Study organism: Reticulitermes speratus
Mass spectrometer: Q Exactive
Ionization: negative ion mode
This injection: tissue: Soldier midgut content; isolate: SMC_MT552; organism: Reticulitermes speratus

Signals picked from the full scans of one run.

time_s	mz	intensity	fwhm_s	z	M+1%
256	416.8779	2.3e4	123	-	-
256	457.8342	1.7e4	23	-	-
256	339.8576	1.5e4	67	-	-
256	348.9551	1.4e4	29	-	-
258	389.9083	1.8e4	45	-	-
258	292.9579	1.7e4	29	-	-
258	386.8817	1.6e4	32	-	-
258	296.9475	1.5e4	37	-	-
258	406.9407	1.3e4	14	-	-
260	489.8276	2.1e4	18	-	-
260	509.7967	2.0e4	16	-	-
260	297.2433	1.5e4	17	-	-
260	230.9858	1.3e4	140	-	-
261	262.9116	2.4e4	38	-	-
261	334.8637	2.3e4	95	-	-
261	410.9344	2.2e4	23	-	-
261	332.8694	1.8e4	46	-	-
261	344.8517	1.8e4	38	-	-
261	297.8270	1.8e4	141	-	-
261	396.8371	1.6e4	33	-	-
261	520.7758	1.6e4	16	-	-
263	336.8797	2.3e4	299	-	-
263	475.8088	2.2e4	24	-	-
263	414.9118	2.2e4	36	-	-
263	340.8357	1.8e4	38	-	-
263	478.8155	1.6e4	39	-	-
265	468.8165	3.1e4	88	-	-
265	398.8378	2.0e4	64	-	-
265	420.8919	1.4e4	15	-	-
266	295.9497	1.4e4	22	-	-
266	380.9263	1.4e4	24	-	-
266	379.8387	1.3e4	14	-	-
268	280.9673	2.8e4	49	-	-
268	360.8811	1.6e4	14	-	-
268	297.9006	1.4e4	31	-	-
270	431.1836	3.4e4	12	-	-
270	307.9370	2.2e4	66	-	-
270	388.8413	2.0e4	24	-	-
270	392.8691	1.8e4	49	-	-
270	408.8438	1.7e4	39	-	-
270	231.8709	1.6e4	132	-	-
270	405.8485	1.6e4	46	-	-
270	512.7919	1.4e4	14	-	-
270	327.8869	1.4e4	26	-	-
271	249.9834	2.0e4	175	-	-
271	421.8415	1.8e4	16	-	-
271	300.0489	1.5e4	19	-	-
271	391.0312	1.3e4	15	-	-
273	518.8312	2.2e4	51	-	-
273	451.8426	1.8e4	15	-	-
273	359.8980	1.6e4	17	-	-
273	529.8025	1.5e4	33	-	-
275	279.1965	3.5e4	9	-	-
275	367.9061	3.1e4	42	-	-
275	296.9130	2.5e4	71	-	-
275	459.8047	2.2e4	42	-	-
275	402.9261	2.2e4	92	-	-
275	380.8653	2.0e4	71	-	-
275	423.8355	1.8e4	35	-	-
275	491.8232	1.7e4	17	-	-
275	366.8861	1.5e4	36	-	-
275	463.8151	1.4e4	27	-	-
277	342.8542	2.9e4	117	-	-
277	534.8039	2.6e4	38	-	-
277	486.7876	2.2e4	93	-	-
277	318.9064	1.8e4	21	-	-
277	265.8507	1.7e4	40	-	-
277	575.7863	1.6e4	30	-	-
277	294.9544	1.4e4	31	-	-
278	523.7733	3.1e4	107	-	-
278	573.7885	2.2e4	12	-	-
278	540.8208	2.2e4	158	-	-
278	276.9069	1.7e4	61	-	-
278	465.8182	1.7e4	10	-	-
278	401.8824	1.5e4	30	-	-
280	412.8523	1.7e4	20	-	-
280	302.9424	1.7e4	129	-	-
280	556.8151	1.6e4	15	-	-
280	344.8768	1.4e4	36	-	-
280	321.8718	1.4e4	30	-	-
282	488.8079	2.2e4	63	-	-
282	326.8297	2.1e4	27	-	-
282	348.8907	1.9e4	10	-	-
282	353.8548	1.6e4	25	-	-
284	489.8276	2.3e4	36	-	-
284	225.9596	1.7e4	51	-	-
284	281.9499	1.5e4	57	-	-
284	387.8329	1.5e4	19	-	-
285	571.1640	2.0e4	6	-	-
285	493.8206	2.0e4	34	-	-
285	330.8856	1.8e4	125	-	-
285	391.8707	1.5e4	33	-	-
285	343.1239	1.4e4	25	-	-
287	342.8246	2.2e4	135	-	-
287	463.8512	1.7e4	15	-	-
287	357.0609	1.6e4	18	-	-
287	340.8593	1.4e4	29	-	-
287	256.9369	1.4e4	10	-	-
288	488.8781	2.0e4	21	-	-
288	379.9357	1.7e4	49	-	-
288	348.8694	1.4e4	29	-	-
290	453.8574	2.9e4	29	-	-
290	486.8321	1.6e4	25	-	-
292	380.8996	2.1e4	38	-	-
292	538.8013	1.5e4	11	-	-
292	455.8202	1.4e4	15	-	-
293	386.8814	1.9e4	38	-	-
293	521.8107	1.7e4	13	-	-
293	469.1378	1.5e4	20	-	-
295	393.8930	1.6e4	21	-	-
295	459.8050	1.6e4	17	-	-
295	465.8191	1.6e4	12	-	-
295	559.8111	1.4e4	17	-	-
296	466.8159	2.8e4	36	-	-
296	414.9118	2.3e4	56	-	-
296	426.9081	2.1e4	27	-	-
296	518.8313	2.1e4	6	-	-
296	295.9149	1.8e4	73	-	-
296	226.9611	1.7e4	58	-	-
296	537.8191	1.5e4	15	-	-
296	337.9523	1.4e4	49	-	-
298	476.8474	2.3e4	76	-	-
298	410.8116	1.6e4	44	-	-
298	396.8371	1.6e4	17	-	-
298	356.8798	1.3e4	10	-	-
298	252.9162	1.3e4	84	-	-
300	293.1794	3.9e4	9	-	-
300	660.7069	1.5e4	13	-	-
302	536.8037	2.7e4	39	-	-
302	268.8739	2.1e4	34	-	-
302	350.9234	1.9e4	150	-	-
302	326.8520	1.6e4	33	-	-
302	348.9138	1.4e4	25	-	-
302	320.9071	1.3e4	42	-	-
302	426.8668	1.3e4	33	-	-
303	530.8670	1.8e4	7	-	-
303	488.8083	1.7e4	14	-	-
303	464.8237	1.6e4	14	-	-
303	348.8901	1.3e4	9	-	-
305	566.7714	2.2e4	43	-	-
305	573.7890	2.0e4	12	-	-
305	286.9697	1.9e4	42	-	-
305	334.8793	1.8e4	32	-	-
305	434.1638	1.3e4	22	-	-
307	230.9556	3.6e4	107	-	-
307	517.8319	2.5e4	34	-	-
307	478.8484	2.2e4	13	-	-
307	280.9829	2.1e4	27	-	-
307	379.8387	1.9e4	23	-	-
307	316.8966	1.7e4	52	-	-
307	485.8397	1.7e4	20	-	-
307	290.0100	1.6e4	70	-	-
307	490.8073	1.4e4	38	-	-
309	431.8787	2.4e4	30	-	-
309	366.8861	1.9e4	39	-	-
309	276.9952	1.8e4	86	-	-
309	391.8727	1.7e4	44	-	-
309	417.8542	1.7e4	32	-	-
309	475.8084	1.6e4	41	-	-
309	389.8920	1.5e4	35	-	-
311	300.9619	2.5e4	27	-	-
311	404.9180	2.3e4	28	-	-
311	418.8446	1.9e4	53	-	-
311	387.8331	1.9e4	39	-	-
311	359.9735	1.9e4	69	-	-
312	486.7875	2.4e4	9	-	-
312	345.8927	1.6e4	33	-	-
314	459.8369	2.5e4	72	-	-
314	492.8046	2.1e4	63	-	-
314	412.8820	1.6e4	12	-	-
314	388.8412	1.6e4	24	-	-
314	238.9966	1.4e4	29	-	-
315	298.9639	1.8e4	32	-	-
315	389.9080	1.6e4	17	-	-
317	346.9243	1.8e4	24	-	-
317	463.8520	1.6e4	19	-	-
317	332.8696	1.5e4	41	-	-
318	333.8948	2.4e4	107	-	-
318	518.8320	2.0e4	18	-	-
318	488.8078	1.6e4	35	-	-
318	491.8232	1.6e4	32	-	-
318	434.8952	1.6e4	25	-	-
320	374.8462	1.9e4	35	-	-
320	313.2385	1.3e4	36	-	-
321	437.8473	1.6e4	27	-	-
321	358.8195	1.4e4	16	-	-
323	226.9611	1.8e4	56	-	-
323	348.8694	1.8e4	49	-	-
323	412.8527	1.6e4	22	-	-
325	315.1964	2.8e4	9	-	-
325	316.9476	1.7e4	50	-	-
325	396.8375	1.6e4	19	-	-
325	306.9450	1.6e4	113	-	-
325	252.9966	1.4e4	48	-	-
328	313.8715	1.4e4	84	-	-
329	414.8772	3.5e4	131	-	-
329	351.9044	1.6e4	29	-	-
331	286.9697	2.0e4	32	-	-
331	440.8399	2.0e4	10	-	-
331	244.9852	1.8e4	9	-	-
331	279.8566	1.7e4	19	-	-
331	426.8326	1.6e4	14	-	-
331	321.9206	1.6e4	40	-	-
332	444.8881	2.8e4	57	-	-
332	325.1840	1.7e4	14	-	-
332	277.8765	1.6e4	19	-	-
334	489.8276	2.2e4	46	-	-
334	439.8136	1.9e4	27	-	-
334	338.8743	1.6e4	20	-	-
335	321.9045	2.4e4	19	-	-
335	329.8659	2.1e4	13	-	-
335	317.8799	1.7e4	46	-	-
335	495.8440	1.4e4	34	-	-
337	501.8579	3.2e4	87	-	-
337	246.9650	3.1e4	75	-	-
337	271.9706	2.6e4	75	-	-
337	533.8055	2.2e4	58	-	-
337	389.8918	1.9e4	24	-	-
337	262.0149	1.6e4	122	-	-
337	566.7713	1.6e4	11	-	-
337	443.8647	1.5e4	10	-	-
339	491.8236	1.5e4	18	-	-
339	410.9339	1.5e4	15	-	-
339	259.0222	1.5e4	12	-	-
340	485.8390	1.9e4	18	-	-
340	381.8587	1.8e4	60	-	-
340	379.9358	1.7e4	42	-	-
340	417.8547	1.6e4	18	-	-
340	278.9872	1.6e4	13	-	-
340	379.8663	1.5e4	14	-	-
340	521.8109	1.4e4	20	-	-
340	398.8378	1.4e4	15	-	-
342	295.9141	1.6e4	12	-	-
342	268.8740	1.4e4	19	-	-
344	493.8193	1.8e4	36	-	-
344	511.8174	1.6e4	44	-	-
344	387.8334	1.6e4	10	-	-
344	351.9044	1.6e4	8	-	-
346	446.9054	1.8e4	23	-	-
346	252.9161	1.5e4	36	-	-
347	521.8445	2.5e4	139	-	-
347	348.9135	1.8e4	32	-	-
347	343.0452	1.6e4	12	-	-
347	294.9542	1.5e4	20	-	-
347	389.9078	1.5e4	13	-	-
347	326.8298	1.3e4	18	-	-
347	457.8342	1.3e4	12	-	-
349	382.8850	1.8e4	19	-	-
349	447.8652	1.4e4	22	-	-
349	476.8294	1.4e4	14	-	-
349	523.8494	1.4e4	14	-	-
351	344.8650	2.0e4	32	-	-
351	248.8997	2.0e4	17	-	-
351	260.9831	1.6e4	194	-	-
352	396.9091	2.4e4	141	-	-
352	416.8779	1.9e4	26	-	-
352	316.8966	1.6e4	36	-	-
352	306.9090	1.4e4	38	-	-
352	426.8328	1.3e4	15	-	-
354	478.8501	2.1e4	22	-	-
354	511.7913	1.9e4	22	-	-
354	521.8107	1.6e4	10	-	-
354	225.9597	1.3e4	32	-	-
355	393.8928	2.5e4	50	-	-
355	374.8461	1.7e4	30	-	-
355	359.8978	1.6e4	30	-	-
355	437.8472	1.5e4	12	-	-
355	257.9130	1.5e4	29	-	-
355	317.8477	1.4e4	63	-	-
358	485.8383	2.3e4	28	-	-
358	249.9836	2.0e4	56	-	-
358	298.9140	1.9e4	51	-	-
358	521.2128	1.9e4	113	-	-
358	348.8694	1.7e4	53	-	-
358	520.7756	1.6e4	38	-	-
358	490.8068	1.3e4	15	-	-
359	248.9812	3.1e4	56	-	-
359	254.9395	2.4e4	36	-	-
359	402.9261	1.8e4	33	-	-
359	340.8593	1.7e4	24	-	-
359	292.9581	1.4e4	39	-	-
361	391.0313	2.0e4	131	-	-
361	337.9521	1.7e4	31	-	-
361	277.1443	1.6e4	53	-	-
361	452.8461	1.5e4	29	-	-
361	486.8333	1.5e4	12	-	-
361	363.9035	1.5e4	28	-	-
361	459.8043	1.4e4	16	-	-
361	384.8598	1.3e4	31	-	-
362	408.8600	3.4e4	97	-	-
362	540.8209	2.4e4	26	-	-
362	360.9549	1.8e4	41	-	-
362	334.8793	1.7e4	17	-	-
362	348.8905	1.7e4	56	-	-
364	395.1053	2.9e4	7	-	-
364	459.8371	2.7e4	24	-	-
364	296.9974	2.4e4	63	-	-
364	399.1269	2.3e4	7	-	-
364	262.9209	2.2e4	50	-	-
364	475.8084	2.2e4	62	-	-
364	349.1089	2.0e4	7	-	-
364	397.8536	2.0e4	38	-	-
364	317.8800	1.9e4	43	-	-
364	238.9965	1.6e4	29	-	-
364	423.8361	1.4e4	18	-	-
366	492.8040	2.5e4	31	-	-
366	427.8572	2.4e4	43	-	-
366	323.9101	2.3e4	71	-	-
366	476.8301	2.2e4	31	-	-
366	371.8493	2.0e4	82	-	-
366	284.9501	1.9e4	40	-	-
366	412.8519	1.5e4	27	-	-
366	291.8750	1.4e4	18	-	-
368	226.9659	1.5e4	36	-	-
370	430.9213	1.9e4	25	-	-
372	484.7891	2.2e4	22	-	-
372	488.8776	1.9e4	33	-	-
372	378.8448	1.7e4	16	-	-
373	234.9124	2.4e4	62	-	-
373	296.9129	2.1e4	21	-	-
375	419.8916	1.6e4	15	-	-
377	256.9369	1.7e4	68	-	-
377	491.8246	1.4e4	18	-	-
379	298.1561	2.2e4	17	-	-
379	386.8814	1.6e4	28	-	-
379	490.8071	1.6e4	40	-	-
379	533.8064	1.5e4	8	-	-
379	365.1401	1.4e4	10	-	-
379	321.9204	1.3e4	41	-	-
380	257.9594	3.4e4	48	-	-
380	518.8306	2.2e4	91	-	-
380	469.1370	1.8e4	14	-	-
380	342.8968	1.8e4	130	-	-
380	492.8210	1.7e4	46	-	-
382	534.8035	3.4e4	41	-	-
382	450.8439	2.8e4	89	-	-
382	488.8078	2.0e4	36	-	-
382	268.8739	1.9e4	33	-	-
382	521.2126	1.9e4	10	-	-
382	337.9523	1.9e4	54	-	-
382	414.9117	1.8e4	46	-	-
382	444.8873	1.7e4	20	-	-
382	403.8487	1.7e4	36	-	-
382	326.8297	1.6e4	46	-	-
383	317.9652	2.4e4	25	-	-
383	250.9076	2.3e4	68	-	-
383	265.8507	1.6e4	70	-	-
383	401.8822	1.5e4	18	-	-
383	408.8221	1.3e4	11	-	-
385	330.8988	2.5e4	53	-	-
385	492.8041	2.3e4	8	-	-
385	276.9950	1.9e4	22	-	-
385	500.7827	1.9e4	15	-	-
385	317.8476	1.5e4	48	-	-
387	296.9475	2.0e4	63	-	-
387	379.8771	1.8e4	123	-	-
387	236.9291	1.7e4	21	-	-
387	344.8766	1.5e4	19	-	-
388	238.9567	3.6e4	247	-	-
390	268.9724	2.4e4	14	-	-
390	350.8672	1.4e4	13	-	-
390	313.2385	1.4e4	41	-	-
392	343.1240	1.9e4	14	-	-
392	511.7916	1.9e4	90	-	-
392	451.8442	1.7e4	24	-	-
392	573.7888	1.6e4	15	-	-
392	339.8573	1.5e4	30	-	-
392	300.0488	1.3e4	28	-	-
392	465.8188	1.3e4	18	-	-
394	660.7076	2.1e4	17	-	-
395	351.9047	2.1e4	22	-	-
395	316.8965	1.8e4	102	-	-
395	439.8133	1.7e4	22	-	-
395	340.9067	1.6e4	69	-	-
395	478.8490	1.6e4	43	-	-
395	536.8038	1.5e4	25	-	-
395	232.9879	1.5e4	28	-	-
397	328.8847	3.8e4	25	-	-
397	418.8450	2.4e4	23	-	-
397	292.9583	2.1e4	24	-	-
397	374.8459	1.8e4	119	-	-
397	295.9149	1.7e4	20	-	-
397	556.8140	1.6e4	22	-	-
397	508.7965	1.5e4	13	-	-
397	396.8368	1.5e4	11	-	-
397	391.8723	1.5e4	30	-	-
398	334.8635	2.2e4	60	-	-
398	296.9131	1.8e4	25	-	-
398	384.8853	1.7e4	73	-	-
400	408.8933	1.5e4	13	-	-
400	256.9368	1.3e4	30	-	-
401	457.1192	2.5e4	34	-	-
403	500.7837	3.2e4	15	-	-
403	252.9161	2.7e4	14	-	-
403	353.8550	2.5e4	32	-	-
403	358.8193	2.0e4	15	-	-
403	410.8117	1.7e4	11	-	-
403	257.9131	1.6e4	92	-	-
403	478.8155	1.4e4	9	-	-
405	307.8903	1.6e4	62	-	-
